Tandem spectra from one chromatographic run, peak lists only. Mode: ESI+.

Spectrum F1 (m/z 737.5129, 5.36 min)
737.503 100
735.653 4
733.959 4
732.811 6
726.799 5
724.494 5
677.683 7
662.449 5
622.087 4
618.023 7
588.484 5
576.137 5
574.079 3
559.782 5
548.226 3
533.309 4
529.638 5
526.688 4
512.195 4
462.492 5
450.826 6
447.283 4
438.208 6
437.196 4
413.502 4
383.237 5
383.000 4
381.222 7
359.182 4
358.379 6
355.041 4
354.883 6
335.122 5
325.095 3
325.009 4
291.146 4

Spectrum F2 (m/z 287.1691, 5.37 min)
257.269 45
240.177 33
230.946 32
227.148 27
212.145 24
195.131 24
191.068 26
184.105 31
174.061 43
173.057 100
169.097 37
168.079 31
165.073 42
164.963 41
160.057 27
150.043 31
149.062 43
145.099 29
143.085 34
133.075 29
128.067 30
123.045 21
113.056 32
103.058 30

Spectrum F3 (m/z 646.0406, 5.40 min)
646.033 100
572.948 14
516.917 11
502.306 10
502.262 10
454.785 12
438.203 23
437.200 11
419.810 11
418.075 16
405.168 11
401.983 11
388.950 12
383.934 10
374.828 10
292.162 11
291.085 10
290.087 10
277.084 21
276.076 30
273.946 10
259.964 11
234.063 11
224.084 10
221.066 10
212.760 13
201.085 12
197.968 11
160.046 11
159.045 10
159.040 12
131.053 11
130.000 11
129.062 11
119.046 11
100.113 11

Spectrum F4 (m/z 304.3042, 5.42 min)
302.278 20
285.173 17
276.849 19
259.300 16
245.889 18
241.886 21
230.191 21
220.940 22
215.989 8
213.242 26
212.238 100
204.854 24
200.139 10
198.111 17
192.896 19
182.834 21
179.984 18
172.988 24
172.107 30
171.114 11
160.067 21
159.101 24
159.068 8
147.954 16
147.103 21
142.923 26
133.047 24
105.074 27
92.057 45
91.053 34
81.055 20

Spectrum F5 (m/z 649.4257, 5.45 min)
646.086 45
611.350 54
605.391 50
603.398 100
592.372 55
588.169 51
566.308 38
545.362 44
540.100 51
514.228 51
502.944 49
482.254 40
466.747 56
450.170 56
438.199 45
437.205 38
418.755 41
393.193 38
359.091 47
354.999 42
343.908 41
337.103 95
337.077 42
326.852 41
326.183 46
260.069 46
237.970 38
227.121 44
227.097 50
223.229 54
207.031 59
174.089 46
143.087 46
132.105 63
107.968 65
107.945 46

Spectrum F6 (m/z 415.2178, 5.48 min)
409.822 4
402.207 6
366.227 6
338.237 7
317.726 4
316.829 6
313.991 6
301.150 6
298.190 5
273.870 9
250.882 6
217.128 5
212.847 5
151.073 8
135.083 6
134.069 20
133.099 7
133.089 7
133.065 100
132.895 5
119.083 13
117.068 5
115.056 6
114.061 8
113.061 14
111.984 5
107.084 11
106.076 7
105.072 20
103.056 5
102.991 9
95.047 6
85.023 7
81.930 5
77.988 5

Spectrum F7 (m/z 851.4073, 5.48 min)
808.999 11
808.009 15
807.677 9
797.989 8
782.296 11
739.229 11
735.101 10
728.892 10
694.819 9
691.214 9
679.662 14
670.808 11
623.839 11
592.909 11
576.336 10
566.800 12
476.993 11
467.771 11
465.071 8
439.209 13
438.193 30
437.190 100
436.879 8
435.184 10
431.260 8
431.145 15
419.199 12
417.863 10
404.385 12
373.242 9
304.117 11
292.710 10
288.689 9
268.149 18
185.120 15
107.966 11

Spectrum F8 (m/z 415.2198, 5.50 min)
413.364 17
399.132 21
398.969 15
363.119 22
361.210 21
333.125 19
324.281 18
323.138 18
319.823 11
319.133 22
279.208 17
245.200 18
235.008 12
233.196 21
224.036 22
207.036 13
165.014 21
160.124 18
158.093 21
146.110 21
134.096 21
134.068 25
133.084 17
133.065 100
120.089 20
119.081 27
107.083 23
105.068 48

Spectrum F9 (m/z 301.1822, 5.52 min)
301.185 48
297.106 28
283.713 53
279.082 26
265.026 41
256.143 30
242.171 47
238.883 16
231.197 41
229.117 47
223.971 17
212.908 40
212.239 100
208.827 35
198.142 49
188.955 57
187.021 48
183.906 53
181.046 36
174.999 10
166.986 42
165.053 42
156.080 42
152.041 46
141.007 49
129.071 42
121.061 55
119.055 43
80.037 40
78.073 61
58.992 26

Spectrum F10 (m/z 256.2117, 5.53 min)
241.072 13
240.177 10
239.136 12
234.947 16
226.159 11
212.908 5
197.977 18
193.906 10
192.996 8
185.115 17
184.168 10
184.117 18
172.108 40
171.192 5
171.150 15
171.105 100
170.099 20
169.086 17
163.932 23
161.136 10
158.981 5
157.084 29
156.083 32
153.878 20
142.075 11
136.085 19
132.050 13
123.938 19
112.096 12
111.120 17

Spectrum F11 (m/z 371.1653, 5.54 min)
369.162 20
350.018 25
346.145 22
345.150 21
301.119 23
295.144 33
284.092 59
280.934 22
279.035 23
270.076 100
268.097 35
256.082 20
255.109 22
255.087 23
254.082 55
253.097 43
252.062 40
239.188 21
239.081 36
236.067 23
235.046 27
234.907 23
226.084 23
224.082 30
223.905 22
221.076 20
207.071 20
196.076 20
195.097 30
188.884 27
164.981 21
159.116 35
155.065 28
130.879 20
129.107 25
112.114 22

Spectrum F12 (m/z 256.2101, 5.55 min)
224.131 15
218.871 14
211.985 15
211.103 18
209.100 22
198.128 16
198.094 19
196.105 11
192.233 8
187.102 22
184.109 78
183.979 16
183.156 6
180.976 19
172.110 40
172.076 12
171.103 100
170.931 19
170.096 16
168.091 19
162.922 22
159.966 13
157.089 37
156.079 36
154.070 22
128.060 19
120.082 15
114.992 7
113.964 13
110.912 15
109.096 17
84.929 11
57.010 6
49.952 20
48.016 24
44.976 26

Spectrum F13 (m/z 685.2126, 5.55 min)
658.003 15
536.604 15
480.085 11
450.496 19
438.849 17
437.171 13
404.793 13
395.125 15
390.172 13
387.084 11
382.322 15
372.097 15
370.127 12
362.148 14
358.160 25
357.103 17
356.211 19
356.086 34
355.213 13
355.098 18
354.100 100
353.155 18
353.108 14
351.416 14
351.259 21
345.264 12
343.008 13
342.857 15
331.876 20
323.167 18
303.982 19
298.046 20
297.034 13
273.103 14
218.853 14
207.200 12

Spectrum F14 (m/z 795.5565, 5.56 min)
793.488 71
788.370 38
788.164 40
728.355 57
673.326 41
645.378 57
615.091 43
566.730 40
558.943 48
548.155 49
542.749 51
537.970 56
496.054 46
482.084 68
473.016 71
466.029 71
457.787 56
457.369 43
453.157 44
449.153 49
437.187 44
431.170 35
421.239 56
407.163 60
399.998 52
381.886 35
379.238 63
369.139 46
357.038 71
340.944 52
328.953 87
314.002 48
258.071 43
245.053 100
154.991 56
107.968 62

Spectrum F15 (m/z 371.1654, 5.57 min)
315.100 23
304.208 15
285.089 23
284.090 42
283.086 16
272.078 23
270.077 100
268.090 44
256.099 22
255.092 17
254.083 50
252.064 16
239.081 44
236.072 34
226.087 43
225.083 31
222.882 18
216.132 16
208.071 15
196.084 28
194.089 18
172.110 17
170.114 29
157.098 22
155.058 18
145.099 14
143.091 17
142.076 16
132.934 15
131.087 22
120.089 15
119.088 23
115.080 16
102.094 15
91.054 15
77.024 14

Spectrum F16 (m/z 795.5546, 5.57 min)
792.131 44
781.641 50
723.037 41
719.125 65
710.733 57
701.583 33
700.002 44
692.938 37
686.456 59
679.767 44
653.880 59
614.080 35
600.977 52
590.964 85
585.596 67
570.741 56
560.715 61
528.576 56
522.407 50
506.029 37
498.758 74
494.836 70
493.898 57
493.045 61
489.793 72
456.209 67
450.091 63
440.812 63
436.061 87
419.852 33
408.953 100
402.858 65
392.405 65
226.959 57
214.987 24

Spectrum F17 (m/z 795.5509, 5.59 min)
795.544 100
736.943 11
715.219 12
686.457 13
605.000 12
598.263 12
544.801 13
543.622 19
525.747 12
510.081 12
501.103 21
495.173 13
494.775 15
485.956 13
415.143 13
410.988 13
410.258 13
406.305 14
391.920 13
371.250 11
361.101 16
352.189 17
339.153 13
328.142 16
326.903 16
281.161 20
266.886 13
226.884 13
197.059 13
175.020 16
142.942 18
134.999 14
133.909 24
115.106 15
111.109 11
107.970 17

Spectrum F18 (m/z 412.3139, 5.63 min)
392.144 7
358.145 7
341.315 7
340.312 17
325.052 7
323.070 8
318.238 7
314.192 7
313.290 9
313.199 8
283.272 9
245.116 8
229.937 8
221.105 8
205.068 6
203.114 8
183.030 8
152.958 8
151.077 7
150.934 7
145.048 8
134.068 9
133.065 100
132.923 9
124.993 9
124.036 8
123.115 8
120.106 10
119.090 8
119.001 6
113.061 10
106.072 9
105.071 17
103.076 8
103.052 10
56.023 7

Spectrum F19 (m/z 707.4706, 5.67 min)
705.526 56
694.904 63
662.448 69
618.294 56
610.086 58
545.381 54
543.890 58
518.842 83
497.816 54
489.220 56
488.037 53
479.828 75
465.828 46
463.177 59
442.125 78
441.296 100
438.312 80
438.183 61
435.180 56
434.790 90
422.858 46
402.998 46
392.307 78
391.876 66
390.833 75
372.228 54
365.904 56
357.147 56
355.153 85
342.920 51
327.839 56
327.140 69
318.959 86
295.119 61
261.107 95
233.090 54

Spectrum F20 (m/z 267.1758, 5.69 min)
253.909 6
252.186 5
242.177 4
235.136 13
235.029 11
225.143 7
222.113 8
184.111 7
177.804 2
161.973 15
161.101 9
156.093 11
142.990 11
138.963 11
133.065 9
118.938 3
118.923 7
113.096 3
101.950 15
99.058 3
99.029 3
98.985 100
95.006 9
89.022 10
72.923 5

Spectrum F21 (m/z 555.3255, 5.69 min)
531.972 22
521.302 18
465.308 26
440.853 19
435.957 15
431.013 19
395.846 19
388.899 23
364.812 16
360.881 24
348.839 20
342.942 18
336.847 14
330.167 15
326.999 15
314.295 15
307.143 18
303.154 17
301.997 13
291.972 16
291.165 15
290.160 19
289.214 18
289.154 100
285.926 18
273.139 16
255.745 15
255.233 22
253.037 16
251.088 22
234.103 16
233.084 18
222.968 17
211.904 22
177.048 23
123.115 20

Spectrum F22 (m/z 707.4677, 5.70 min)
677.951 36
663.483 59
662.438 57
661.466 84
661.429 69
659.373 48
647.235 33
644.109 60
625.690 60
603.414 57
589.198 55
572.192 45
571.202 91
570.441 98
553.330 43
542.781 48
524.506 57
523.600 69
511.654 74
505.564 43
494.858 47
468.814 31
441.296 52
438.737 33
438.170 48
420.239 71
409.484 71
407.991 86
407.172 57
405.186 100
374.301 67
359.159 78
358.141 69
338.834 47
304.958 71
216.094 90

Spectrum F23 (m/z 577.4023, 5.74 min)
577.397 100
547.270 31
545.372 25
530.151 26
529.368 27
494.133 19
478.956 27
472.873 22
452.899 31
440.849 25
391.853 26
382.875 13
357.118 33
348.185 34
316.848 12
289.183 20
279.162 11
268.136 31
265.159 19
240.131 22
201.072 33
190.101 41
168.210 8
164.836 28
156.984 22
148.907 25
146.108 18
113.097 22

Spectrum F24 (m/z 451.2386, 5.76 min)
451.233 100
449.453 11
449.344 15
449.209 13
448.812 12
440.302 14
436.352 20
432.991 8
412.652 27
409.271 19
391.065 13
378.897 16
373.162 16
367.162 27
352.271 19
348.166 17
342.224 20
323.149 25
319.041 28
298.927 23
281.188 32
274.005 23
267.182 10
263.151 34
257.030 20
249.146 25
241.069 24
235.048 22
229.880 25
197.068 27
145.029 22
140.910 25
137.127 31
89.091 13

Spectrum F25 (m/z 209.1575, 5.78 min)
209.154 80
204.908 30
196.055 25
195.092 39
194.908 33
194.131 49
179.109 100
175.110 30
169.105 41
166.932 28
165.119 38
165.101 40
163.074 28
163.039 38
161.096 38
152.110 27
152.090 39
151.109 44
149.135 25
149.065 31
147.115 34
145.065 39
137.132 55
137.090 33
124.036 38
121.926 43
121.107 26
121.070 31
109.098 37
107.083 30
105.072 32
104.058 31
103.053 40
95.101 45
95.086 32
93.070 28

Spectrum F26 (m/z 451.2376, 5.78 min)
449.221 85
447.152 32
441.472 53
437.895 62
430.877 58
425.896 40
403.809 98
390.180 57
387.155 75
383.923 55
383.147 55
371.169 70
360.148 83
341.212 91
336.384 62
316.840 57
301.168 55
295.195 68
294.877 42
284.874 26
281.161 51
274.965 70
253.893 42
245.113 98
237.943 53
224.122 75
213.865 72
213.236 92
209.147 40
207.217 79
189.043 75
185.863 96
182.011 100
178.130 85
172.894 92
140.141 49

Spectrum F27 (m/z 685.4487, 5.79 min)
683.456 41
678.926 49
627.653 41
590.799 41
566.195 52
522.093 35
519.935 63
514.102 32
509.172 55
505.792 44
488.301 69
476.863 58
476.746 46
475.048 37
453.352 49
447.999 56
442.870 48
437.121 41
418.828 42
416.120 65
408.179 73
407.186 54
407.163 100
400.736 42
388.778 42
383.833 80
383.003 68
375.870 44
371.165 48
357.163 46
345.179 65
344.049 48
305.139 62
289.952 48
220.943 61
169.017 46

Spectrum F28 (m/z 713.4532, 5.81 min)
704.949 62
703.793 55
641.339 100
633.250 60
616.528 71
598.973 58
570.617 53
569.315 60
566.009 49
528.502 49
463.271 63
450.876 55
427.022 52
408.180 53
407.188 60
403.233 53
374.955 49
371.806 49
357.143 56
343.134 58
335.187 53
331.234 62
309.892 51
300.139 70
287.149 67
272.942 59
272.215 53
270.144 63
260.108 71
246.082 59
230.109 59
217.102 60
199.096 60
133.060 62
128.046 60
110.031 55

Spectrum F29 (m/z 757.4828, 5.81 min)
755.492 59
752.290 69
685.944 67
655.035 76
653.131 65
652.323 39
643.442 63
617.151 46
561.600 41
554.937 61
543.556 96
539.129 65
538.094 74
507.274 69
492.832 61
486.916 50
467.913 81
455.749 52
441.886 72
407.183 65
376.163 61
371.177 78
364.888 61
345.264 100
344.096 96
343.130 54
283.270 78
275.152 81
252.964 85
243.119 74
170.094 81
166.159 61
162.140 69
129.988 81
107.966 72
64.052 65

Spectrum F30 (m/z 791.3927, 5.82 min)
709.342 7
666.973 8
643.776 7
618.006 7
597.717 8
590.701 7
497.012 9
492.735 8
487.074 7
472.726 9
471.217 11
447.156 9
431.761 9
423.144 8
408.183 45
407.665 7
407.312 7
407.180 100
406.846 7
364.120 8
356.827 8
347.108 8
330.738 10
318.937 8
311.137 9
295.177 8
290.878 8
273.119 8
260.053 8
247.903 13
237.072 10
219.171 8
215.062 7
178.050 12
117.063 7
90.976 9

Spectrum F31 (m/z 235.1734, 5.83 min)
219.138 11
205.131 18
202.879 7
201.111 7
187.113 9
180.111 12
179.108 100
178.928 9
173.095 9
163.081 15
159.083 8
154.073 9
152.034 8
150.976 9
149.095 9
139.127 12
135.081 7
135.044 8
133.065 7
131.050 7
129.073 9
128.962 8
128.944 8
121.097 7
121.063 10
117.072 17
117.037 7
115.052 15
112.068 9
109.065 9
107.083 8
107.047 35
105.068 7
103.055 10
97.992 8
95.049 7

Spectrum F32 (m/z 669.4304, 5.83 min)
622.279 67
614.380 56
563.380 59
519.495 64
503.109 55
498.282 77
497.275 55
491.093 64
469.158 61
467.960 82
466.175 53
456.820 68
441.221 61
430.930 64
430.843 65
419.227 67
419.180 56
418.506 65
410.161 77
407.159 55
398.229 56
378.897 64
293.143 62
287.149 53
286.933 55
271.162 55
262.099 68
199.093 53
186.085 76
185.074 67
175.025 64
149.089 59
129.991 100
126.959 85
126.065 53
118.060 61

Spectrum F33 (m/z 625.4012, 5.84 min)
622.427 53
617.631 77
587.031 53
577.005 51
553.303 68
540.909 50
536.235 51
529.628 78
521.184 60
495.863 50
468.805 63
440.502 72
438.953 72
432.220 54
391.199 57
375.198 59
359.204 66
347.163 63
303.125 59
288.878 65
287.144 100
282.775 66
277.939 57
271.159 54
261.133 63
228.130 72
222.968 53
220.934 63
216.094 57
199.098 49
188.065 57
184.108 75
179.058 54
155.077 54
127.035 74
70.930 53

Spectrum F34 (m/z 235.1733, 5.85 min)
235.170 42
219.145 20
212.925 16
194.097 20
183.909 23
180.115 18
179.109 100
177.093 29
173.033 18
172.980 23
169.112 16
163.076 18
162.102 18
159.116 18
157.027 22
143.092 20
139.889 19
135.102 15
135.082 30
135.065 25
134.954 19
134.114 29
123.047 19
122.104 17
121.064 22
108.082 28
107.049 27
106.041 24
104.058 20
95.047 19
91.056 20
64.955 18

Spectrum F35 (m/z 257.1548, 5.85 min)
244.922 40
212.139 27
208.945 55
205.770 39
204.103 76
198.133 40
185.124 100
184.113 44
182.081 19
171.979 29
171.095 38
169.063 28
147.001 49
141.071 47
134.061 44
126.041 39

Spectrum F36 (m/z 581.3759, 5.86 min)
578.129 60
548.015 66
509.282 52
505.953 67
504.843 68
498.291 57
497.673 55
469.223 54
407.163 49
375.013 62
366.151 61
347.170 57
344.130 52
338.969 51
322.827 55
307.138 51
288.899 55
271.162 48
257.157 83
246.104 55
245.128 50
244.123 52
243.130 68
234.194 51
230.106 49
218.929 49
215.077 52
200.099 59
199.097 100
194.042 60
185.080 54
171.147 55
171.069 50
128.019 48
111.038 56
86.026 63

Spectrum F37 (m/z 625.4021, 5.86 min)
625.394 100
622.895 11
621.409 17
604.353 10
602.275 13
579.858 13
566.782 10
562.488 10
534.223 13
455.872 11
447.346 10
445.911 12
419.227 11
394.323 10
375.245 9
375.194 12
371.230 10
371.146 11
370.173 9
351.136 11
343.016 11
332.173 11
310.029 15
303.136 12
295.102 11
261.094 17
216.088 9
215.086 11
200.094 12
184.152 17
179.840 15
171.062 13
155.062 18
135.012 19
130.047 11
129.986 13

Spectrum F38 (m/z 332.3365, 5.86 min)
313.219 12
271.120 17
267.211 25
242.893 7
241.304 7
241.274 28
240.896 20
240.267 100
239.995 14
239.256 10
219.038 14
204.891 21
202.100 21
183.068 25
160.112 37
149.095 25
92.078 7
91.065 33
91.052 52
78.009 24
75.890 32

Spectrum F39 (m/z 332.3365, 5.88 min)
318.199 25
287.146 18
279.059 32
252.863 20
247.897 19
245.010 30
243.178 16
241.277 29
240.266 100
229.075 20
220.041 22
219.037 32
212.168 24
209.893 22
203.813 24
196.978 20
189.103 25
189.054 31
187.016 37
176.138 20
171.984 21
166.033 26
143.068 20
133.067 23
128.062 29
127.015 41
123.043 27
121.101 21
121.062 30
109.062 55
105.072 32
99.954 21
93.038 21
91.050 25
63.020 28
46.998 22

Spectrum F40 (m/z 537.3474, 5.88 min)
537.340 100
518.375 8
509.244 7
440.097 8
426.858 10
413.951 9
386.106 7
373.804 7
364.885 9
333.873 7
316.143 8
287.153 9
259.996 8
258.813 10
252.958 7
246.101 7
227.214 7
218.065 8
216.088 7
212.928 12
200.108 10
200.088 9
199.098 8
188.952 8
188.067 10
187.080 7
186.085 9
184.107 8
169.084 7
167.916 8
156.086 11
141.049 7
126.061 9
73.095 9
61.924 10
50.010 11

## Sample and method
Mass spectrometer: maXis
Study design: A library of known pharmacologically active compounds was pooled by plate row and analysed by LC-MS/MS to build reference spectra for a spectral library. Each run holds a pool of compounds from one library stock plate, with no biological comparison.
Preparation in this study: Stock compounds (10 mM DMSO) pooled per row into methanol, diluted to 10 µM; Kinetex C18 column, 7 min water-acetonitrile gradient with 0.1% formic acid; Bruker maXis qTOF, positive ESI, data-dependent MS/MS.
Dose: 10 µM
Extract: methanol
Run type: standard
Study: NIH Pharmacologically Active Library
MassIVE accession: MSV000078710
